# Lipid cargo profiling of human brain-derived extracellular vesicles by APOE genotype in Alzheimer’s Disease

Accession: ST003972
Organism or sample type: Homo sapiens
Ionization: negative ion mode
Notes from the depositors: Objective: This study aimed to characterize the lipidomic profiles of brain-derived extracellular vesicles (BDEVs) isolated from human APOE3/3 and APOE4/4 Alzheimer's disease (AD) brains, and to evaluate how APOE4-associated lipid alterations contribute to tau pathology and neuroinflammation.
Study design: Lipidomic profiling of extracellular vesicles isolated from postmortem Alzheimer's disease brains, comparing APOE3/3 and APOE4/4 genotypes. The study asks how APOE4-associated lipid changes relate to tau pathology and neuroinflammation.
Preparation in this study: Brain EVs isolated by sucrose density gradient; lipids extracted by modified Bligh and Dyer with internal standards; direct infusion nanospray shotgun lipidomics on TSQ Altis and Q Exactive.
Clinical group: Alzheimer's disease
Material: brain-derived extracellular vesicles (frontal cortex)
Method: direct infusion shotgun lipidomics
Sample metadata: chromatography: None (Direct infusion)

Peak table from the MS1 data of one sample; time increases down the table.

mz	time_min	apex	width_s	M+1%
810.566	2.45	6.6e4	20	-
641.352	2.45	6.6e4	5	-
560.456	2.45	6.6e4	4	-
876.939	2.45	6.2e4	8	-
795.521	2.45	5.8e4	6	-
925.928	2.45	5.7e4	3	-
846.662	2.45	5.5e4	3	-
821.537	2.45	5.1e4	3	-
693.447	2.45	4.8e4	16	-
853.849	2.45	4.6e4	14	-
609.360	2.45	4.5e4	6	-
710.473	2.45	4.4e4	23	86
585.436	2.45	4.4e4	11	-
668.381	2.45	4.2e4	10	-
784.513	2.45	4.1e4	5	-
691.946	2.45	3.3e4	5	-
790.941	2.45	3.2e4	8	-
601.324	2.46	5.4e4	16	-
827.522	2.46	4.1e4	3	-
870.517	2.46	4.0e4	5	-
859.937	2.46	3.3e4	5	-
793.560	2.46	2.9e4	4	-
602.521	2.49	7.0e4	10	-
859.531	2.50	4.5e4	15	-
784.514	2.50	3.5e4	5	-
823.567	2.50	3.1e4	3	-
589.499	2.50	3.0e4	8	-
750.938	2.51	3.3e4	3	-
838.395	2.51	2.9e4	3	-
778.519	2.51	2.9e4	3	-
709.442	2.51	2.8e4	4	-
715.005	2.51	2.5e4	4	-
710.624	2.52	3.4e4	4	-
916.522	2.52	3.3e4	7	-
687.609	2.52	3.2e4	3	-
851.662	2.52	2.4e4	6	-
661.549	2.52	2.3e4	4	-
974.792	2.54	3.7e4	5	-
854.937	2.55	3.5e4	8	-
821.633	2.56	7.9e4	4	-
630.497	2.56	7.8e4	7	-
968.947	2.56	7.6e4	7	-
631.546	2.56	7.6e4	6	-
588.495	2.56	7.5e4	9	-
942.929	2.56	7.5e4	9	-
914.588	2.56	7.5e4	3	-
657.581	2.56	7.4e4	10	-
792.557	2.56	7.4e4	10	61
864.653	2.56	7.3e4	7	-
845.569	2.56	7.3e4	8	-
934.946	2.56	6.7e4	10	-
851.566	2.56	6.4e4	10	-
825.581	2.56	6.4e4	12	-
958.923	2.56	6.3e4	3	-
762.568	2.56	6.1e4	6	-
653.387	2.56	6.0e4	6	-
759.521	2.56	6.0e4	8	-
819.521	2.56	5.6e4	3	-
604.517	2.56	5.4e4	6	-
875.660	2.56	5.3e4	6	-
700.502	2.56	5.3e4	37	-
745.561	2.56	5.3e4	5	-
658.528	2.56	5.3e4	7	-
659.540	2.56	5.2e4	10	-
625.957	2.56	5.0e4	5	-
608.322	2.56	5.0e4	5	-
819.537	2.56	4.9e4	9	-
729.228	2.56	4.7e4	12	-
694.477	2.56	4.6e4	8	-
808.933	2.56	4.6e4	6	-
867.524	2.56	4.4e4	4	-
608.953	2.56	4.1e4	7	-
797.519	2.56	4.1e4	6	-
805.523	2.56	3.9e4	16	-
986.939	2.56	3.8e4	12	-
877.630	2.56	3.8e4	5	-
899.532	2.56	3.6e4	6	-
844.538	2.57	4.8e4	4	-
850.667	2.57	4.6e4	13	-
668.577	2.57	4.0e4	6	-
894.627	2.57	3.5e4	20	-
838.394	2.58	3.4e4	10	-
593.452	2.58	2.9e4	3	-
804.957	2.60	4.1e4	9	-
652.481	2.60	2.7e4	7	-
585.455	2.60	2.3e4	3	-
918.546	2.63	2.8e4	4	-
772.514	2.63	2.7e4	4	-
876.672	2.63	7.5e4	13	79
834.625	2.63	7.5e4	3	-
973.787	2.63	6.8e4	3	-
762.508	2.63	6.7e4	8	-
601.500	2.63	6.5e4	4	-
872.677	2.63	6.1e4	3	-
701.533	2.63	6.0e4	3	-
826.561	2.63	5.9e4	8	-
836.398	2.63	5.9e4	10	-
764.559	2.63	5.5e4	14	-
780.569	2.63	5.4e4	3	-
765.530	2.63	5.1e4	14	-
660.556	2.63	4.8e4	5	-
842.550	2.63	4.7e4	26	-
800.509	2.63	4.6e4	10	-
741.506	2.63	4.6e4	7	-
709.443	2.63	4.2e4	3	-
778.519	2.63	4.2e4	4	-
858.626	2.63	4.1e4	3	-
850.932	2.63	4.0e4	5	-
803.527	2.63	3.9e4	9	-
584.519	2.63	3.8e4	4	-
725.478	2.63	3.8e4	4	-
821.859	2.63	3.6e4	10	-
592.364	2.63	3.5e4	6	-
752.559	2.63	3.0e4	2	-
900.529	2.63	2.9e4	3	-
696.420	2.63	2.6e4	7	-
631.545	2.69	7.7e4	8	-
794.570	2.69	6.1e4	7	-
971.946	2.69	2.6e4	2	-
850.644	2.70	4.3e4	4	-
710.448	2.70	3.7e4	3	-
664.349	2.70	3.2e4	7	-
658.951	2.70	4.4e4	3	-
782.535	2.71	7.5e4	7	-
902.548	2.71	5.4e4	6	-
627.477	2.71	5.4e4	16	-
694.476	2.71	4.8e4	6	-
602.177	2.71	4.8e4	5	-
819.520	2.71	4.8e4	6	-
811.571	2.71	4.7e4	5	-
699.480	2.71	4.6e4	4	-
745.505	2.71	4.5e4	10	-
742.335	2.71	4.4e4	5	-
851.529	2.71	4.3e4	3	-
818.584	2.71	4.3e4	8	-
656.513	2.71	4.2e4	3	-
838.597	2.71	4.2e4	6	-
743.444	2.71	4.2e4	4	-
756.519	2.71	4.2e4	4	-
671.467	2.71	3.7e4	8	-
608.322	2.71	3.6e4	7	-
867.523	2.71	3.6e4	6	-
584.301	2.71	3.5e4	5	-
902.606	2.71	3.5e4	6	-
936.845	2.71	3.4e4	10	-
842.629	2.71	3.4e4	7	-
874.611	2.71	3.3e4	7	-
793.440	2.71	3.2e4	4	-
588.495	2.72	7.6e4	4	45
889.675	2.72	6.8e4	6	-
762.508	2.72	6.4e4	7	-
861.664	2.72	4.0e4	19	-
784.512	2.72	3.9e4	4	-
608.368	2.73	2.8e4	3	-
556.306	2.74	4.3e4	20	-
862.638	2.76	6.7e4	8	-
844.537	2.76	4.4e4	10	-
954.930	2.76	4.1e4	4	-
807.504	2.76	3.8e4	4	-
795.599	2.76	3.7e4	18	-
865.505	2.76	2.9e4	6	-
841.537	2.76	2.7e4	5	-
725.478	2.76	4.6e4	7	-
627.533	2.76	4.4e4	14	-
828.578	2.76	3.2e4	3	-
734.944	2.77	4.2e4	7	-
795.520	2.77	3.7e4	7	-
768.960	2.77	3.0e4	4	-
784.940	2.77	3.0e4	4	-
650.369	2.78	3.9e4	9	-
824.943	2.78	3.9e4	5	-
594.380	2.78	3.9e4	12	-
594.343	2.78	3.5e4	8	-
870.517	2.78	3.3e4	8	-
772.515	2.78	3.1e4	7	-
867.523	2.78	3.0e4	4	-
637.356	2.78	3.0e4	4	-
715.005	2.78	2.8e4	5	-
798.564	2.79	3.8e4	5	-
821.859	2.79	3.3e4	7	-
641.949	2.81	3.2e4	4	-
760.444	2.83	3.7e4	3	-
858.929	2.85	6.7e4	7	-
744.521	2.86	7.0e4	5	-
739.511	2.86	6.1e4	16	-
714.303	2.86	5.5e4	7	-
609.359	2.86	5.5e4	7	-
653.494	2.86	4.3e4	12	-
678.400	2.86	3.2e4	4	-
680.959	2.87	7.8e4	6	-
876.671	2.87	7.5e4	5	-
901.548	2.87	7.3e4	6	50
911.568	2.87	6.5e4	15	-
643.449	2.87	6.2e4	12	-
776.438	2.87	6.1e4	9	-
854.937	2.87	6.1e4	15	-
866.522	2.87	6.0e4	5	-
835.628	2.87	6.0e4	6	-
741.944	2.87	6.0e4	13	-
723.499	2.87	5.9e4	5	-
940.832	2.87	5.8e4	6	-
920.927	2.87	5.7e4	9	-
630.962	2.87	5.7e4	10	-
820.935	2.87	5.6e4	9	-
826.491	2.87	5.4e4	5	-
700.941	2.87	5.3e4	8	-
583.289	2.87	5.1e4	10	-
575.948	2.87	4.7e4	19	-
918.546	2.87	4.6e4	9	-
865.505	2.87	4.5e4	4	-
710.449	2.87	4.4e4	8	-
812.510	2.87	4.4e4	9	-
787.857	2.87	4.4e4	5	-
725.478	2.87	4.3e4	4	-
854.522	2.87	4.3e4	12	-
710.975	2.87	4.3e4	8	-
627.562	2.87	4.3e4	4	-
793.440	2.87	4.2e4	3	-
608.321	2.87	4.1e4	5	-
678.364	2.87	4.0e4	3	-
655.509	2.88	7.8e4	7	-
973.787	2.88	7.4e4	6	54
792.557	2.88	7.3e4	8	72
822.564	2.88	6.9e4	5	-
736.507	2.88	6.9e4	4	-
808.514	2.88	6.6e4	6	-
811.570	2.88	6.4e4	6	-
626.530	2.88	6.4e4	7	-
760.553	2.88	6.1e4	4	-
762.508	2.88	5.5e4	5	-
863.641	2.88	5.5e4	6	-
780.534	2.88	5.0e4	15	-
780.953	2.88	4.5e4	3	-
746.515	2.88	4.4e4	7	-
585.436	2.88	4.4e4	7	-
825.309	2.88	4.4e4	8	-
668.577	2.88	4.2e4	5	-
778.519	2.88	4.1e4	13	-
660.956	2.88	4.1e4	9	-
742.335	2.88	3.9e4	7	-
910.941	2.88	3.8e4	14	-
850.932	2.88	3.7e4	5	-
596.358	2.89	7.5e4	9	-
850.526	2.89	7.0e4	5	-
898.510	2.89	6.9e4	6	-
654.950	2.89	6.4e4	8	-
745.505	2.89	5.6e4	2	-
670.593	2.89	5.4e4	12	-
949.568	2.89	5.3e4	21	-
599.530	2.89	5.2e4	7	-
769.505	2.89	5.2e4	16	-
791.942	2.89	5.0e4	7	-
780.571	2.89	4.9e4	10	-
710.624	2.89	4.7e4	16	-
643.556	2.89	4.5e4	15	-
651.951	2.89	4.4e4	8	-
736.406	2.89	4.4e4	7	-
986.940	2.89	4.4e4	5	-
886.944	2.89	3.1e4	12	-
917.543	2.90	7.9e4	6	-
852.507	2.90	7.9e4	6	-
882.515	2.90	7.8e4	6	-
575.959	2.90	7.7e4	8	-
840.534	2.90	7.6e4	10	-
814.526	2.90	7.5e4	8	-
743.444	2.90	7.2e4	10	-
762.568	2.90	7.2e4	14	-
767.940	2.90	7.1e4	15	-
754.540	2.90	7.1e4	6	-
975.925	2.90	7.0e4	12	-
914.642	2.90	6.9e4	7	-
698.288	2.90	6.8e4	10	-
658.952	2.90	6.6e4	10	-
754.943	2.90	6.6e4	14	-
601.324	2.90	6.4e4	8	-
631.490	2.90	6.3e4	13	-
851.566	2.90	6.1e4	9	-
748.502	2.90	5.9e4	5	-
844.536	2.90	5.8e4	3	-
603.477	2.90	5.6e4	10	-
556.318	2.90	5.6e4	6	-
890.935	2.90	5.4e4	17	-
859.936	2.90	5.3e4	10	-
954.930	2.90	5.2e4	6	-
723.518	2.90	5.0e4	5	-
870.516	2.90	5.0e4	5	-
602.177	2.90	4.9e4	16	-
752.502	2.90	4.9e4	17	-
870.555	2.90	4.2e4	7	-
720.942	2.90	4.2e4	7	-
676.444	2.92	2.5e4	4	-
784.941	2.95	2.5e4	5	-
758.937	2.99	5.1e4	13	-
729.228	3.00	4.3e4	5	-
874.937	3.00	3.6e4	6	-
654.307	3.00	3.6e4	3	-
710.953	3.00	3.4e4	5	-
622.337	3.00	3.3e4	4	-
733.260	3.00	3.2e4	6	-
856.933	3.00	3.1e4	3	-
608.368	3.00	3.0e4	5	-
824.941	3.01	3.0e4	6	-
859.665	3.02	3.0e4	3	-
640.950	3.03	2.9e4	8	-
651.478	3.04	8.0e4	5	-
819.537	3.04	7.9e4	4	-
759.520	3.04	7.8e4	5	-
771.519	3.04	7.4e4	6	-
800.510	3.04	7.2e4	7	-
949.532	3.04	7.2e4	7	-
565.334	3.04	7.1e4	6	-
720.862	3.04	7.0e4	8	-
790.941	3.04	7.0e4	9	-
587.320	3.04	6.8e4	6	-
872.844	3.04	6.8e4	14	-
590.953	3.04	6.7e4	6	-
783.469	3.04	6.3e4	9	-
832.516	3.04	6.2e4	13	-
867.523	3.04	6.1e4	6	-
700.502	3.04	6.1e4	11	-
986.939	3.04	6.1e4	7	-
805.523	3.04	5.8e4	7	-
696.375	3.04	5.8e4	7	-
900.528	3.04	5.8e4	11	-
900.626	3.04	5.6e4	9	-
604.517	3.04	5.5e4	9	-
736.407	3.04	5.4e4	7	-
653.386	3.04	5.3e4	9	-
694.476	3.04	4.9e4	10	-
819.520	3.04	4.9e4	13	-
898.547	3.04	4.9e4	4	-
746.515	3.04	4.8e4	6	-
742.334	3.04	4.8e4	6	-
668.380	3.04	4.7e4	4	-
734.944	3.04	4.7e4	14	-
674.369	3.04	4.6e4	5	-
874.610	3.04	4.5e4	6	-
664.349	3.04	4.4e4	6	-
865.504	3.04	4.4e4	5	-
886.511	3.04	4.2e4	6	-
800.935	3.04	4.2e4	16	-
671.467	3.04	4.1e4	5	-
575.483	3.05	7.7e4	6	-
782.535	3.05	7.6e4	5	-
865.657	3.05	7.4e4	7	-
754.943	3.05	7.1e4	13	-
693.446	3.05	7.1e4	4	-
914.642	3.05	7.0e4	6	-
784.513	3.05	6.7e4	5	-
836.398	3.05	6.5e4	5	-
669.298	3.05	6.4e4	8	-
556.306	3.05	6.3e4	6	-
696.608	3.05	6.3e4	8	-
593.452	3.05	6.2e4	16	-
812.583	3.05	6.1e4	5	-
856.537	3.05	5.8e4	2	-
881.522	3.05	5.5e4	6	-
827.494	3.05	5.4e4	5	-
875.660	3.05	5.4e4	6	-
798.532	3.05	5.3e4	8	-
879.609	3.05	5.2e4	10	-
710.624	3.05	5.2e4	6	-
725.478	3.05	5.1e4	5	-
803.527	3.05	4.4e4	8	-
850.933	3.05	3.9e4	7	-
910.941	3.05	3.8e4	14	-
876.672	3.06	7.1e4	5	53
779.581	3.06	6.0e4	9	-
834.624	3.07	7.5e4	7	59
794.570	3.07	6.6e4	5	-
954.930	3.07	5.3e4	5	-
651.951	3.07	5.0e4	9	-
648.354	3.07	4.0e4	6	-
886.944	3.07	3.6e4	6	-
768.959	3.07	3.6e4	9	-
680.512	3.08	7.5e4	7	-
845.568	3.08	7.4e4	8	-
864.652	3.08	7.3e4	8	-
728.563	3.08	7.2e4	5	-
822.564	3.08	6.7e4	8	-
762.507	3.08	5.0e4	4	-
741.506	3.08	4.7e4	8	-
780.570	3.08	4.7e4	15	-
658.573	3.08	4.5e4	24	-
668.577	3.08	4.4e4	5	-
780.534	3.08	4.3e4	10	-
589.499	3.08	3.2e4	6	-
825.581	3.09	7.4e4	9	-
797.568	3.09	7.3e4	5	-
880.500	3.09	7.2e4	6	-
596.358	3.09	7.1e4	9	-
826.518	3.09	7.0e4	8	-
898.511	3.09	6.9e4	6	-
843.597	3.09	6.9e4	6	-
626.530	3.09	6.9e4	6	49
794.603	3.09	6.5e4	7	49
744.521	3.09	5.6e4	6	-
795.520	3.09	5.5e4	7	-
643.556	3.09	4.6e4	6	-
603.477	3.09	4.3e4	4	-
